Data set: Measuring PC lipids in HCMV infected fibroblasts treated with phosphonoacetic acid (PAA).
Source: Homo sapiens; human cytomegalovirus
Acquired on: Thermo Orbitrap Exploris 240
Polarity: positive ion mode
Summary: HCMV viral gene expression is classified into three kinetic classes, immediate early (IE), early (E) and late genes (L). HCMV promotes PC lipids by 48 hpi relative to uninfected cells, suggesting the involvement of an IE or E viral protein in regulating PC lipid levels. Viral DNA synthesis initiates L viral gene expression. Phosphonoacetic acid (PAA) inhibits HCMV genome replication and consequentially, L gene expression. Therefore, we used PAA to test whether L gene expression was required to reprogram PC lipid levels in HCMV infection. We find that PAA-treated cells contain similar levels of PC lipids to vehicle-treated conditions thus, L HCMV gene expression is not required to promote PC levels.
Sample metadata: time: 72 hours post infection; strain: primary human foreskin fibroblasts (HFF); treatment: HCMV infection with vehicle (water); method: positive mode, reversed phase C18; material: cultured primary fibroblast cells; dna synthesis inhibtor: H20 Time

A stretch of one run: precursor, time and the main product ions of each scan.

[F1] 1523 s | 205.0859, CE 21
149.023 (999)

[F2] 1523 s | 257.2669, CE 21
82.973 (91), 85.119 (83), 111.998 (100), 149.190 (85), 173.830 (90), 173.844 (85), 231.068 (86), 257.267 (999)

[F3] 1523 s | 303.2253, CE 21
102.128 (999), 123.831 (376), 133.012 (322), 263.801 (352)

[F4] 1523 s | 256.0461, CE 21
90.081 (68), 171.947 (73), 194.009 (619), 214.854 (70), 256.046 (999)

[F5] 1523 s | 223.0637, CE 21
99.117 (190), 143.835 (168), 149.023 (186), 205.111 (239), 223.062 (999)

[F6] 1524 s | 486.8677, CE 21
53.926 (888), 384.468 (925), 415.668 (999), 452.154 (815), 486.871 (914)

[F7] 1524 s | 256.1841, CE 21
114.020 (19), 194.009 (141), 200.089 (18), 203.086 (123), 256.184 (999)

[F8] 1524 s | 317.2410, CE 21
102.128 (427), 115.909 (201), 203.085 (999), 265.297 (190), 299.163 (241)

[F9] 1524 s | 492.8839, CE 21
68.076 (204), 102.128 (999), 158.964 (473), 205.789 (207), 220.935 (296), 342.925 (183)

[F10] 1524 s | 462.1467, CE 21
54.811 (814), 73.513 (745), 97.728 (837), 112.409 (753), 114.420 (858), 185.710 (702), 200.701 (754), 206.664 (818), 211.226 (999), 227.156 (739), 249.034 (786)

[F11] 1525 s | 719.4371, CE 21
203.085 (999), 207.830 (195), 377.393 (218), 443.397 (213), 475.035 (253), 493.795 (201), 497.524 (184)

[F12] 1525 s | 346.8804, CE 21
65.860 (457), 80.948 (999), 81.847 (319), 90.402 (349), 90.405 (391), 91.024 (362), 99.172 (345), 103.309 (412), 107.819 (358), 110.255 (361), 117.946 (370), 173.244 (334), 200.302 (348), 226.397 (341), 253.579 (387), 258.556 (366)

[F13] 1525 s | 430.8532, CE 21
82.092 (257), 95.107 (285), 131.928 (258), 137.821 (212), 138.178 (270), 158.964 (999), 161.966 (235), 170.149 (250), 202.125 (245), 430.855 (322)

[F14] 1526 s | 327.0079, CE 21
50.054 (163), 76.057 (131), 87.998 (148), 158.883 (153), 161.201 (150), 164.019 (156), 193.774 (144), 203.086 (999), 225.828 (173), 259.829 (150)

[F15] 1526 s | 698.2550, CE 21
121.958 (142), 149.045 (161), 203.086 (834), 221.084 (303), 239.095 (328), 263.926 (155), 270.962 (128), 295.103 (281), 352.672 (139), 417.132 (167), 550.915 (157), 556.474 (155), 698.252 (999)

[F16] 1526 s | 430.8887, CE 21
52.741 (169), 55.890 (180), 62.659 (155), 77.669 (172), 79.121 (169), 98.307 (178), 112.811 (174), 140.690 (161), 158.964 (487), 159.101 (164), 203.085 (999)

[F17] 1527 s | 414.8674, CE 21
62.009 (713), 71.998 (841), 80.948 (999), 103.083 (883), 113.047 (783), 150.166 (918), 341.174 (863)

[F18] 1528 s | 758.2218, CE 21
115.863 (25), 130.049 (30), 149.045 (45), 167.056 (45), 180.185 (26), 221.085 (39), 225.043 (62), 239.095 (110), 281.051 (110), 299.062 (331), 341.018 (45), 344.976 (51), 355.069 (95), 359.029 (172), 415.037 (180), 424.882 (27), 429.089 (145), 455.358 (27), 503.107 (109), 635.498 (36), 667.480 (29), 758.221 (999)

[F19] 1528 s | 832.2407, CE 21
149.045 (52), 178.876 (57), 203.085 (292), 221.085 (101), 231.070 (51), 239.095 (95), 281.051 (117), 299.062 (156), 355.070 (498), 359.028 (56), 359.875 (48), 415.036 (171), 429.089 (60), 524.995 (53), 625.068 (57), 832.240 (999)

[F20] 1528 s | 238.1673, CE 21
131.086 (150), 132.089 (245), 194.071 (63), 234.965 (71), 238.167 (999)

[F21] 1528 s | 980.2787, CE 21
127.110 (579), 176.118 (521), 178.192 (537), 182.185 (609), 254.825 (593), 679.273 (539), 845.519 (625), 980.281 (999)

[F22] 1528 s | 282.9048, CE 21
88.105 (975), 147.938 (999)

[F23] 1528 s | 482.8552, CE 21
173.961 (960), 316.798 (959), 334.902 (899), 349.034 (999), 382.064 (923), 479.159 (923)

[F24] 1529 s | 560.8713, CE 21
84.111 (632), 91.018 (539), 158.964 (981), 176.214 (668), 202.090 (999), 361.277 (594), 424.896 (662)

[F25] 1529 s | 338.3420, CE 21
102.064 (160), 123.998 (142), 126.942 (137), 202.078 (999), 256.263 (193), 338.342 (991)

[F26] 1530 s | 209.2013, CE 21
118.027 (20), 149.023 (27), 190.887 (23), 202.078 (106), 203.085 (22), 209.201 (999)

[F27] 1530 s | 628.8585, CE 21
101.986 (147), 102.029 (146), 110.894 (150), 122.027 (153), 131.876 (179), 202.078 (999)

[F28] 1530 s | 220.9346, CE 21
56.076 (181), 66.080 (191), 90.977 (997), 151.048 (153), 159.945 (175), 165.055 (213), 199.974 (154), 202.078 (999), 205.158 (214), 220.934 (249)

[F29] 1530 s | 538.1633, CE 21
74.948 (172), 118.992 (172), 168.136 (170), 202.078 (999), 215.173 (184), 223.062 (178), 248.212 (183)

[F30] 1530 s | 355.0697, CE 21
51.255 (264), 51.576 (180), 53.216 (178), 53.497 (181), 55.090 (178), 56.891 (221), 63.195 (173), 79.506 (206), 103.351 (199), 115.107 (183), 118.173 (202), 165.617 (201), 171.257 (197), 202.078 (999), 243.411 (174), 258.494 (215)

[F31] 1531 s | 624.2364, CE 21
66.007 (129), 75.048 (135), 202.078 (999), 203.085 (141), 221.084 (242), 239.094 (206), 295.103 (252), 304.978 (149), 369.123 (204), 444.078 (125), 493.694 (127), 502.409 (119), 544.013 (120), 545.156 (126), 624.235 (435)

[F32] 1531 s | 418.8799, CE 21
66.017 (177), 70.986 (175), 147.994 (165), 163.171 (203), 202.078 (999), 412.669 (167)

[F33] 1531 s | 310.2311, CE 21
79.064 (154), 117.856 (160), 157.036 (133), 164.064 (137), 185.885 (142), 202.078 (999), 203.083 (177), 207.185 (490), 234.123 (177), 250.115 (131), 299.977 (147), 310.231 (655)

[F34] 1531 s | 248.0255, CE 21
54.184 (151), 56.456 (174), 59.308 (162), 74.826 (147), 105.827 (145), 145.994 (130), 155.657 (169), 202.078 (867), 207.735 (129), 248.025 (999)

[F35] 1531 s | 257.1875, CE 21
157.928 (90), 202.078 (460), 257.188 (999)

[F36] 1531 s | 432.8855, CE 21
95.104 (187), 98.984 (354), 116.022 (200), 176.118 (182), 202.078 (999), 203.085 (252), 272.771 (240), 385.374 (211), 428.112 (181), 432.886 (232)

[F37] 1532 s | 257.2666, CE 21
53.032 (75), 104.989 (72), 257.267 (999)

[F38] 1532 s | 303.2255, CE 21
66.916 (384), 73.095 (293), 95.120 (288), 102.128 (999), 217.841 (326), 217.978 (312), 250.058 (315)

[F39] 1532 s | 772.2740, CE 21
105.093 (837), 218.904 (841), 231.137 (832), 280.903 (860), 352.911 (999), 382.928 (820), 438.691 (732), 661.115 (839)

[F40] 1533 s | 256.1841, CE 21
128.829 (15), 145.080 (17), 150.154 (18), 174.106 (19), 194.009 (103), 203.085 (121), 256.184 (999)

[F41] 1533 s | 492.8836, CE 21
53.944 (183), 54.901 (200), 60.068 (217), 66.085 (190), 84.092 (197), 102.128 (999), 153.064 (163), 158.964 (764), 191.076 (227), 277.298 (229), 305.975 (217), 356.910 (244), 483.368 (210), 492.884 (269)

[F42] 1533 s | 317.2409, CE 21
55.912 (494), 66.939 (473), 102.128 (999), 299.161 (787)

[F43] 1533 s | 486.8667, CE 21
69.935 (900), 74.038 (840), 102.054 (880), 269.950 (954), 294.802 (847), 335.224 (999)

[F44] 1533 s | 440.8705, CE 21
60.986 (105), 199.967 (108), 203.086 (999), 215.019 (104), 216.932 (117), 264.794 (116), 307.770 (113), 366.986 (120), 387.426 (103), 399.442 (105)

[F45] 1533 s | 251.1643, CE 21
90.925 (147), 135.916 (150), 159.118 (176), 223.075 (274), 251.164 (999)

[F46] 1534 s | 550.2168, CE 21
62.908 (989), 69.973 (782), 80.948 (923), 183.796 (999)

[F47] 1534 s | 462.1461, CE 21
51.921 (824), 63.028 (883), 68.055 (947), 363.873 (850), 381.678 (869), 386.102 (999)

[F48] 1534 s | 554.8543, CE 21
80.968 (222), 102.975 (194), 110.035 (221), 145.174 (168), 151.848 (180), 152.827 (180), 203.085 (999), 221.764 (199), 236.914 (181), 276.855 (203), 303.036 (207), 412.267 (216), 554.851 (224)

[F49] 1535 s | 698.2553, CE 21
75.010 (204), 83.042 (173), 203.085 (999), 221.085 (311), 225.043 (264), 239.095 (441), 281.053 (213), 295.103 (421), 299.063 (185), 312.267 (207), 348.240 (188), 369.120 (198), 491.327 (191), 641.665 (188), 643.143 (233), 681.050 (173), 698.256 (869)

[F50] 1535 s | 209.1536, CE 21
64.941 (175), 90.081 (145), 209.153 (999)

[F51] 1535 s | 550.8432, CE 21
80.948 (999), 108.109 (656), 125.976 (726), 295.101 (688)

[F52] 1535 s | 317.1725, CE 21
52.907 (228), 64.950 (269), 102.128 (999), 176.052 (241), 287.265 (222), 317.173 (562)

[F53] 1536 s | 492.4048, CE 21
87.112 (130), 98.122 (114), 102.128 (999), 116.922 (122), 118.156 (128), 154.145 (118), 158.964 (381), 203.085 (859), 231.886 (129)

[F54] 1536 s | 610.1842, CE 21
84.879 (74), 103.144 (75), 191.170 (85), 193.077 (77), 203.085 (395), 221.085 (110), 254.092 (70), 281.052 (117), 285.010 (108), 299.062 (107), 302.882 (84), 355.070 (780), 416.955 (76), 506.927 (85), 610.184 (999)

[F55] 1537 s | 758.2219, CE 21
149.045 (56), 167.055 (55), 199.061 (25), 202.772 (25), 221.084 (61), 225.042 (52), 227.092 (29), 239.095 (60), 281.051 (136), 285.009 (39), 299.062 (307), 341.018 (50), 344.977 (44), 355.070 (114), 359.029 (176), 415.037 (108), 429.089 (162), 488.363 (26), 499.055 (30), 503.108 (160), 602.150 (28), 758.221 (999)

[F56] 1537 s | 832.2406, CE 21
149.045 (81), 163.179 (52), 221.084 (130), 224.193 (53), 225.043 (62), 239.095 (130), 255.188 (53), 261.101 (57), 281.051 (86), 281.089 (59), 285.010 (70), 299.062 (146), 333.379 (69), 355.070 (607), 398.226 (59), 415.036 (90), 429.088 (81), 430.172 (51), 442.922 (59), 832.240 (999)

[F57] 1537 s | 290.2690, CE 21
53.070 (380), 153.126 (371), 205.191 (346), 290.269 (999)

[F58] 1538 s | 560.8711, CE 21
124.009 (543), 158.964 (999), 173.952 (527), 281.340 (507), 285.867 (497), 424.898 (595), 531.393 (532), 560.870 (648)

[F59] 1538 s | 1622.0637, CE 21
190.379 (215), 203.086 (999), 244.322 (178), 252.278 (174), 255.715 (156), 282.648 (171), 337.660 (152), 354.201 (183), 364.540 (163), 433.984 (181), 492.524 (164), 496.210 (209), 568.472 (197), 608.130 (202), 779.333 (199), 804.747 (193), 1001.374 (196), 1234.126 (178)

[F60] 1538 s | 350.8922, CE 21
62.053 (940), 80.970 (887), 91.119 (934), 145.068 (999), 236.836 (968), 350.892 (827)

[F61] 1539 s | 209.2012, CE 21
171.933 (24), 209.201 (999)

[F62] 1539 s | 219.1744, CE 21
59.061 (78), 106.957 (59), 134.955 (58), 219.174 (999)

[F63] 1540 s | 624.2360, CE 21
221.085 (801), 225.043 (420), 225.826 (282), 245.022 (284), 295.102 (614), 369.121 (392), 373.371 (308), 378.674 (306), 388.423 (292), 624.236 (999)
